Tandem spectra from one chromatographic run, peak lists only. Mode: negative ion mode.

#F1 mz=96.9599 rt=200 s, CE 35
main peaks [>10%]: m/z 78.9588 79.9571 96.9598

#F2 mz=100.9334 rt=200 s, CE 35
main peaks [>10%]: m/z 50.4871 57.2214 58.5480 67.6628 79.1345

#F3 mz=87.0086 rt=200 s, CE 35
main peaks [>10%]: m/z 54.1127 63.2642 70.3172 85.3988 87.0086

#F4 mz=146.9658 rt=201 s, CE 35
main peaks [>10%]: m/z 61.9881
other peaks [<10%]: m/z 102.9318

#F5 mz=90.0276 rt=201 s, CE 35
main peaks [>10%]: m/z 50.4353 52.2273 53.0963 55.6320 60.1330 62.2510 90.0276

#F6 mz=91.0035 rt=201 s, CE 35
main peaks [>10%]: m/z 56.0361 59.8974 71.0434 72.9930

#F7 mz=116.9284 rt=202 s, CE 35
main peaks [>10%]: m/z 99.9255 116.9282
other peaks [<10%]: m/z 73.0292

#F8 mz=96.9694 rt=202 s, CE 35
main peaks [>10%]: m/z 78.9588 79.9571

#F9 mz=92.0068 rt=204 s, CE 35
main peaks [>10%]: m/z 50.9611 56.6821 61.4439 67.3126 75.3294 87.6344

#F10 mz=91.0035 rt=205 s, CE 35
main peaks [>10%]: m/z 59.6057 68.3093 72.9926

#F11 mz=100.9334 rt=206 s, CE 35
main peaks [>10%]: m/z 54.2244 57.0344 59.0329 61.7200 85.7876 89.2345 100.9335

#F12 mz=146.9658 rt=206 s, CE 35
main peaks [>10%]: m/z 61.9881
other peaks [<10%]: m/z 102.9319

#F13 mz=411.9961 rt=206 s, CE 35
main peaks [>10%]: m/z 53.0349 117.9355 135.0307 149.9415 149.9707 149.9791 149.9865 149.9948 150.0022 179.9362 190.9663 223.9634 233.9944 234.9559 283.0299

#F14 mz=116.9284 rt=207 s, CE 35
main peaks [>10%]: m/z 99.9255 116.9282
other peaks [<10%]: m/z 73.0292

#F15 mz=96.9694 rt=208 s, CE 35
main peaks [>10%]: m/z 78.9588 79.9571

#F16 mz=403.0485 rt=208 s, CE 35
main peaks [>10%]: m/z 135.0309 267.0735 335.0613
other peaks [<10%]: m/z 78.0880 85.0412 126.8337 221.7473 317.0710 360.9354

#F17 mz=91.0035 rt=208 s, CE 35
main peaks [>10%]: m/z 52.0155 59.8884 60.9055 66.0487

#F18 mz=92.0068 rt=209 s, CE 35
main peaks [>10%]: m/z 50.4314 52.1710 64.4731 73.3115 85.8516

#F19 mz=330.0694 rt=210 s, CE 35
main peaks [>10%]: m/z 61.9880 149.9804 149.9879
other peaks [<10%]: m/z 84.0403 146.0014 149.9653 149.9725 149.9962 150.0033 153.9356 161.8552 173.8718 186.1650 234.1434 286.9507

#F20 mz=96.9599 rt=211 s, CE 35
main peaks [>10%]: m/z 78.9587 79.9571 96.9598

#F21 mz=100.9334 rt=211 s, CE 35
main peaks [>10%]: m/z 50.4602 61.3185 70.1292 70.9648 74.1393 81.9593 84.7308

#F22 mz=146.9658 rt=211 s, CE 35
main peaks [>10%]: m/z 61.9881

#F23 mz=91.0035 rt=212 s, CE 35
main peaks [>10%]: m/z 61.0155 61.0432 62.8857 64.9735

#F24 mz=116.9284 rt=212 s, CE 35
main peaks [>10%]: m/z 99.9255 116.9282
other peaks [<10%]: m/z 73.0291

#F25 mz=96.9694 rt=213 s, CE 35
main peaks [>10%]: m/z 78.9587 79.9571

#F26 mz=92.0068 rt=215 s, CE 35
main peaks [>10%]: m/z 62.3934

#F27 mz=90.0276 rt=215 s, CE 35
main peaks [>10%]: m/z 52.0588 56.6272 77.5815 86.4326 87.7056 90.0275

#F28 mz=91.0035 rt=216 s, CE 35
main peaks [>10%]: m/z 50.0249 55.0140 72.9927 83.0271

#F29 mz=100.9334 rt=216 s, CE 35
main peaks [>10%]: m/z 50.9560 57.0343 100.9333

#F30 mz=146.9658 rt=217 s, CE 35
main peaks [>10%]: m/z 61.9881

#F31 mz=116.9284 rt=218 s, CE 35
main peaks [>10%]: m/z 99.9255 116.9282
other peaks [<10%]: m/z 73.0292

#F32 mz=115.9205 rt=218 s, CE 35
main peaks [>10%]: m/z 63.9902 72.0539 80.9063 97.9310 98.0241 99.9255 115.9204

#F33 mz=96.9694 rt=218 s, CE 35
main peaks [>10%]: m/z 78.9587 79.9571

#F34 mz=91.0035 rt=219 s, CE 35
main peaks [>10%]: m/z 50.8951 55.9785 64.2516 69.8068

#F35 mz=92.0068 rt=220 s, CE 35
main peaks [>10%]: m/z 52.1508 58.2611 75.3709 90.3195

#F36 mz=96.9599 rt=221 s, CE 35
main peaks [>10%]: m/z 78.9587 79.9571 96.9598

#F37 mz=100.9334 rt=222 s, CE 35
main peaks [>10%]: m/z 50.4604 51.0031 60.8418 61.6439 64.3964 64.7258 66.8663 87.7868 100.9335

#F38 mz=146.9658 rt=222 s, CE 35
main peaks [>10%]: m/z 61.9881

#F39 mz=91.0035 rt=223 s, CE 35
main peaks [>10%]: m/z 58.4791 72.8907 78.2845

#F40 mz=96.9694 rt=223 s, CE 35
main peaks [>10%]: m/z 78.9588 79.9571

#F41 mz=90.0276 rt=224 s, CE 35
main peaks [>10%]: m/z 62.9489 71.0135 79.0317 90.0275

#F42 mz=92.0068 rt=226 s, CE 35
main peaks [>10%]: m/z 50.6368 55.3275 55.9817 58.8538 58.8555 67.6402 69.2739 77.9008

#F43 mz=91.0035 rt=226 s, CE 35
main peaks [>10%]: m/z 54.5512 61.1700 74.7567 84.8610

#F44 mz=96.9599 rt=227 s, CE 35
main peaks [>10%]: m/z 78.9587 79.9571 96.9598

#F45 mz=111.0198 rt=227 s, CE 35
main peaks [>10%]: m/z 98.1145 100.1164 111.0197

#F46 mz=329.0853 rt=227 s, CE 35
main peaks [>10%]: m/z 61.9881

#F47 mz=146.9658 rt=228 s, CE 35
main peaks [>10%]: m/z 61.9881
other peaks [<10%]: m/z 102.9318

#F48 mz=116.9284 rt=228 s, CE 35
main peaks [>10%]: m/z 99.9255 116.9282
other peaks [<10%]: m/z 73.0292

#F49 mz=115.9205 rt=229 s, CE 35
main peaks [>10%]: m/z 52.0648 72.0452 99.9254 115.9203

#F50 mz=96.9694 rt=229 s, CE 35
main peaks [>10%]: m/z 78.9587 79.9570

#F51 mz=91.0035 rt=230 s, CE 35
main peaks [>10%]: m/z 50.7295 51.6201 58.0921 65.2169 78.1558 84.2956 84.8801

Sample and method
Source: Homo sapiens
Acquired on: Thermo Fusion Tribrid Orbitrap
Study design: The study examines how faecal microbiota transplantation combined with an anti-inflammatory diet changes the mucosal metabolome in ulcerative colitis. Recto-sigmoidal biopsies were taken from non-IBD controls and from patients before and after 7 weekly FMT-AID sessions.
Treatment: after FMT-AID
Material: colon biopsy
Clinical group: ulcerative colitis
Sample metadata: chromatography: Reversed phase; ACQUITY UPLC CSH C18 (100 x 1 mm, 1.7 um); factor: Post-FMT
Study: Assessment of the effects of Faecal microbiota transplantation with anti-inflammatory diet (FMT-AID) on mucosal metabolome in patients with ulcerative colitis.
